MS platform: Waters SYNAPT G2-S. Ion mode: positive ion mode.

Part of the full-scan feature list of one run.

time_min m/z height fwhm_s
5.92 488.247 7.3e2 24
5.92 114.067 5.5e2 37
5.97 225.110 9.4e2 20
6.05 203.070 1.4e3 49
6.05 236.167 9.8e2 42
6.05 179.065 8.5e2 41
6.05 121.065 7.5e2 24
6.11 161.096 1.8e3 29
6.11 263.126 1.7e3 34
6.11 203.143 1.2e3 70
6.11 217.122 9.5e2 83
6.11 344.188 6.8e2 32
6.20 536.252 2.0e3 17
6.20 187.148 2.0e3 20
6.20 501.229 1.8e3 49
6.20 109.101 1.7e3 49
6.20 499.215 1.7e3 25
6.20 227.179 1.3e3 20
6.20 135.081 1.2e3 58
6.20 479.188 1.2e3 29
6.20 319.151 1.0e3 32
6.20 371.258 9.7e2 54
6.20 414.268 8.3e2 86
6.20 181.085 7.0e2 24
6.20 351.179 6.9e2 41
6.20 307.153 5.7e2 90
6.20 159.081 5.2e2 29
6.26 305.136 2.1e3 20
6.26 118.065 1.7e3 24
6.26 189.090 1.5e3 51
6.26 107.086 1.4e3 58
6.26 219.101 1.4e3 37
6.26 547.250 1.1e3 34
6.26 433.146 1.1e3 36
6.26 173.096 9.4e2 41
6.26 187.112 8.0e2 44
6.26 221.116 7.7e2 49
6.26 166.084 7.6e2 94
6.26 152.986 7.6e2 49
6.26 170.996 6.9e2 57
6.31 147.117 2.1e3 53
6.31 128.062 2.1e3 29
6.31 115.055 1.7e3 74
6.31 235.131 1.7e3 49
6.31 211.148 1.7e3 37
6.31 527.246 1.5e3 29
6.31 129.069 1.5e3 29
6.31 175.148 1.4e3 58
6.31 189.127 1.3e3 46
6.31 441.171 1.2e3 29
6.31 221.154 1.2e3 70
6.31 323.182 1.1e3 41
6.31 335.147 9.5e2 24
6.31 339.178 8.2e2 61
6.31 401.211 7.6e2 20
6.31 327.176 7.4e2 20
6.40 246.152 1.6e3 37
6.40 351.141 1.5e3 41
6.40 233.080 1.3e3 58
6.40 399.162 1.2e3 29
6.40 263.163 1.1e3 73
6.40 305.173 6.7e2 58
6.40 425.180 5.3e2 54
6.46 451.157 1.9e3 37
6.46 153.070 1.7e3 37
6.46 205.122 1.7e3 22
6.46 349.199 1.0e3 42
6.46 337.163 1.0e3 41
6.46 163.112 9.8e2 41
6.54 237.185 1.7e3 20
6.54 217.032 1.6e3 49
6.54 531.218 1.6e3 37
6.54 315.195 7.9e2 46
6.54 277.177 6.0e2 46
6.60 191.106 2.1e3 41
6.60 553.260 1.4e3 24
6.60 177.128 1.1e3 49
6.60 531.253 1.0e3 29
6.60 605.293 9.3e2 22
6.60 249.184 8.3e2 29
6.60 249.147 7.9e2 61
6.68 307.189 1.6e3 20
6.68 309.167 1.5e3 41
6.68 513.267 1.4e3 17
6.68 842.245 9.4e2 29
6.68 539.282 8.7e2 41
6.68 702.206 7.0e2 24
6.74 135.117 2.1e3 49
6.74 259.168 1.9e3 34
6.74 173.133 1.9e3 17
6.74 175.112 1.9e3 17
6.74 261.185 1.8e3 29
6.74 141.070 1.7e3 58
6.74 463.193 1.4e3 24
6.74 193.122 1.4e3 34
6.74 149.133 1.3e3 66
6.74 273.185 1.2e3 44
6.74 203.106 1.1e3 29
6.74 455.224 9.0e2 57
6.74 521.270 7.3e2 24
6.74 386.290 7.1e2 41
6.74 227.142 6.8e2 29
6.74 409.220 6.1e2 44
6.80 213.146 1.3e3 24
6.80 215.105 1.3e3 20
6.80 291.156 9.5e2 44
6.80 144.992 6.4e2 52
6.80 393.224 6.2e2 73
6.88 283.242 2.0e3 20
6.88 457.178 1.0e3 29
6.94 223.133 1.9e3 29
6.94 303.195 1.5e3 37
6.94 311.146 7.2e2 29
6.94 401.214 7.1e2 17
6.94 519.256 6.9e2 36
6.94 335.221 6.3e2 12
6.94 527.284 4.1e2 20
7.02 163.148 1.3e3 58
7.02 523.250 1.0e3 24
7.02 479.226 6.5e2 28
7.02 337.197 5.7e2 52
7.02 140.994 4.4e2 85
7.08 353.245 1.3e3 17
7.08 609.361 1.0e3 20
7.08 428.280 6.9e2 29
7.08 377.229 5.6e2 53
7.08 291.194 3.7e2 25
7.15 289.177 1.7e3 20
7.15 203.180 1.2e3 52
7.15 308.207 1.1e3 24
7.15 156.890 1.1e3 37
7.15 184.886 7.6e2 85
7.15 197.916 7.6e2 77
7.15 259.094 5.2e2 20
7.15 143.981 3.8e2 68
7.21 301.075 1.8e3 17
7.21 140.069 1.6e3 102
7.21 491.261 1.3e3 12
7.21 469.241 5.1e2 40
7.21 249.146 4.3e2 20
7.21 233.115 4.2e2 32
7.21 195.121 2.7e2 23
7.27 279.232 2.1e3 15
7.27 115.964 2.1e3 175
7.27 517.222 9.2e2 33
7.27 117.960 8.9e2 191
7.27 455.263 7.0e2 15
7.27 471.255 4.5e2 37
7.27 297.241 4.4e2 36
7.27 503.258 2.0e2 32
7.35 271.188 1.7e3 13
7.35 465.208 1.4e3 12
7.41 419.201 3.8e2 23
7.41 507.258 3.5e2 28
7.41 429.241 2.9e2 32
7.49 133.975 3.5e2 88
7.49 293.210 3.1e2 36
7.55 317.175 1.8e3 20
7.55 449.251 1.5e3 32
7.55 493.276 1.4e3 16
7.55 323.182 1.1e3 16
7.55 112.967 5.2e2 48
7.55 209.154 4.8e2 28
7.55 214.919 4.3e2 45
7.55 149.024 3.9e2 40
7.55 207.097 3.5e2 93
7.55 218.157 3.3e2 20
7.55 220.934 3.1e2 73
7.63 351.259 1.3e3 16
7.63 100.510 6.0e2 76
7.63 116.973 3.6e2 44
7.63 221.075 3.1e2 20
7.63 195.086 2.5e2 36
7.63 310.203 2.2e2 28
7.63 216.128 2.0e2 40
7.68 292.224 6.1e2 28
7.68 102.955 4.4e2 76
7.68 466.297 4.3e2 16
7.68 174.090 4.2e2 109
7.68 133.931 2.4e2 56
7.68 294.177 2.3e2 25
7.68 226.158 2.2e2 28
7.68 295.165 2.0e2 33
7.68 345.202 1.7e2 31
7.74 141.984 1.6e3 162
7.74 385.178 9.3e2 32
7.74 336.250 6.2e2 23
7.74 215.889 5.5e2 109
7.74 305.170 4.9e2 28
7.74 288.920 4.2e2 81
7.74 101.958 2.6e2 41
7.82 119.086 1.3e3 20
7.82 136.062 2.1e2 44
7.82 295.188 2.1e2 41
7.88 423.199 1.3e3 20
7.88 259.166 8.6e2 16
7.88 186.185 4.1e2 28
7.88 311.219 3.8e2 53
7.88 245.151 3.1e2 36
7.88 122.964 3.0e2 56
7.88 271.167 2.3e2 28
7.88 101.509 2.3e2 28
7.88 243.883 1.8e2 36
7.88 281.174 1.6e2 36
7.96 337.235 7.9e2 31
7.96 285.203 7.8e2 20
7.96 126.960 6.1e2 126
7.96 268.299 3.2e2 36
7.96 314.845 2.9e2 28
8.09 351.215 6.0e2 20
8.09 165.991 5.2e2 85
8.09 114.092 2.7e2 28
8.09 135.971 2.5e2 25
8.09 116.971 1.8e2 49
8.15 320.255 1.9e3 15
8.15 436.344 1.1e3 33
8.15 286.311 6.8e2 25
8.21 124.965 1.2e3 118
8.21 304.301 1.1e3 36
8.21 249.182 8.7e2 36
8.21 325.199 5.4e2 90
8.21 140.991 1.9e2 32
8.21 353.174 1.8e2 25
8.29 321.204 8.7e2 32
8.29 329.208 5.2e2 25
8.29 265.141 2.5e2 25
8.29 227.128 2.1e2 33
8.29 181.071 1.9e2 36
8.29 162.103 1.8e2 36
8.34 319.224 7.8e2 77
8.34 132.056 3.1e2 49
8.34 217.885 2.4e2 49
8.34 139.088 1.5e2 23
8.42 204.138 6.6e2 20
8.42 383.307 6.3e2 21
8.42 331.209 3.6e2 61
8.48 178.123 3.0e2 80
8.48 300.883 2.4e2 33
8.56 263.198 9.9e2 20
8.62 133.064 1.1e3 137
8.62 508.382 5.5e2 20
8.62 473.307 4.7e2 20
8.62 221.116 4.4e2 37
8.68 517.334 1.4e3 20
8.68 291.194 5.2e2 40
8.68 509.384 3.2e2 24
8.76 149.023 2.0e3 17
8.76 507.293 1.5e3 12
8.76 277.214 1.5e3 28
8.76 493.284 9.9e2 33
8.76 213.146 6.9e2 60
8.82 194.118 1.2e3 259
8.82 114.093 3.3e2 24
8.90 550.430 1.6e3 24
8.90 369.350 8.1e2 40
8.90 156.042 3.7e2 49
8.90 378.822 3.0e2 20
8.96 345.237 9.6e2 45
8.96 321.240 8.0e2 65
8.96 226.159 5.2e2 306
8.96 349.235 4.1e2 24
9.04 291.229 1.8e3 37
9.04 550.433 1.3e3 29
9.04 185.115 8.0e2 69
9.04 293.208 6.7e2 53
9.04 227.127 6.4e2 60
9.04 300.886 4.8e2 29
9.04 728.784 3.3e2 20
9.04 162.907 2.8e2 49
9.09 350.266 7.9e2 17
9.09 239.089 6.7e2 73
9.09 388.850 6.3e2 61
9.09 293.173 5.4e2 53
9.09 157.084 5.3e2 65
9.09 251.125 4.1e2 197
9.09 128.953 3.4e2 48
9.09 144.102 3.0e2 93
9.09 218.920 2.8e2 28
9.15 315.229 2.0e3 24
9.15 376.316 1.4e3 15
9.15 343.221 6.1e2 37
9.15 135.003 5.8e2 52
9.15 310.834 4.5e2 77
9.15 711.545 4.1e2 28
9.15 575.498 4.0e2 25
9.15 359.203 3.5e2 147
9.15 329.209 2.8e2 57
9.23 305.245 1.2e3 32
9.23 561.392 1.0e3 20
9.23 346.788 7.9e2 65
9.23 307.223 6.0e2 49
9.23 220.112 5.6e2 97
9.23 592.810 5.0e2 70
9.23 284.813 4.4e2 85
9.23 702.862 4.0e2 40
9.23 498.900 4.0e2 52
9.23 262.112 3.5e2 42
9.23 336.837 3.3e2 60
9.23 282.279 3.0e2 72
9.29 151.097 1.8e3 20
9.29 195.122 1.1e3 21
9.29 517.371 8.1e2 33
9.29 177.113 6.1e2 104
9.29 373.219 5.3e2 256
9.29 524.825 4.9e2 57
9.29 352.899 4.9e2 35
9.29 695.572 4.2e2 32
9.29 818.621 3.9e2 28
9.29 362.762 3.7e2 37
9.29 634.873 3.2e2 40
9.37 252.876 1.8e3 81
9.37 200.863 8.5e2 77
9.37 622.467 6.4e2 40
9.37 623.470 4.3e2 20
9.37 182.894 3.4e2 105
9.37 244.845 3.4e2 44
9.37 292.073 2.8e2 37
9.37 136.048 2.8e2 37
9.37 757.564 2.6e2 64
9.43 351.151 1.3e3 37
9.43 320.863 1.2e3 77
9.43 430.912 1.1e3 80
9.43 242.847 7.9e2 73
9.43 664.518 7.8e2 28
9.43 242.926 6.2e2 45
9.43 285.131 5.9e2 121
9.43 216.127 5.7e2 88
9.43 842.683 5.3e2 41
9.43 687.567 5.2e2 97
9.43 675.553 5.0e2 57
9.43 420.883 4.8e2 68
9.43 289.124 4.1e2 41
9.43 277.176 4.1e2 118
9.43 137.071 4.0e2 48
9.43 269.135 3.0e2 25
9.51 362.926 1.5e3 78
9.51 271.187 7.8e2 264
9.51 138.055 6.7e2 61
9.51 456.839 5.5e2 45
9.51 839.687 4.8e2 36
9.51 329.229 4.4e2 72
9.51 319.260 4.2e2 28
9.51 268.849 4.1e2 52
9.51 277.104 3.3e2 28
9.51 291.192 2.8e2 43
9.51 759.577 2.5e2 36
9.57 526.431 1.2e3 28
9.57 245.099 8.5e2 48
9.57 789.601 7.6e2 25
9.57 787.639 7.6e2 79
9.57 185.889 7.1e2 61
9.57 377.325 6.9e2 33
9.57 731.616 5.9e2 61
9.57 290.074 5.8e2 72
9.57 771.618 5.6e2 36
9.57 305.155 5.1e2 145
9.57 241.179 4.3e2 41
9.57 617.510 4.1e2 28
9.57 167.080 3.3e2 101
9.57 338.107 3.1e2 65
9.57 389.249 2.9e2 68
9.57 299.182 2.8e2 37
9.57 164.106 2.6e2 56
9.57 849.655 2.5e2 43
9.57 828.700 2.1e2 45
9.63 201.073 8.8e2 261
9.63 785.626 6.6e2 91
9.63 822.668 6.1e2 44
9.63 771.650 5.0e2 16
9.63 566.886 4.4e2 97
9.63 797.652 3.5e2 40
9.63 313.162 3.5e2 61
9.63 799.683 3.3e2 40
9.63 159.100 2.7e2 23
9.70 355.069 1.4e3 20
9.70 282.222 1.3e3 28
9.70 250.177 1.0e3 40
9.70 767.612 1.0e3 33
9.70 356.069 8.7e2 16
9.70 218.108 7.8e2 244
9.70 114.066 7.0e2 144
9.70 343.173 4.8e2 160
9.70 737.648 4.6e2 44
9.70 100.076 3.7e2 28
9.70 294.938 3.7e2 61
9.70 845.672 3.2e2 40
9.70 291.157 2.9e2 21
9.76 158.964 2.0e3 152
9.76 271.152 1.1e3 249
9.76 352.896 5.0e2 73
9.76 201.111 4.3e2 57
9.76 304.300 4.0e2 52
9.76 326.378 3.5e2 93
9.76 837.736 2.7e2 53
9.84 759.608 1.6e3 76
9.84 261.131 1.2e3 273
9.84 501.375 1.2e3 13
9.84 848.668 7.8e2 28
9.84 842.707 7.8e2 52
9.84 770.631 6.9e2 68
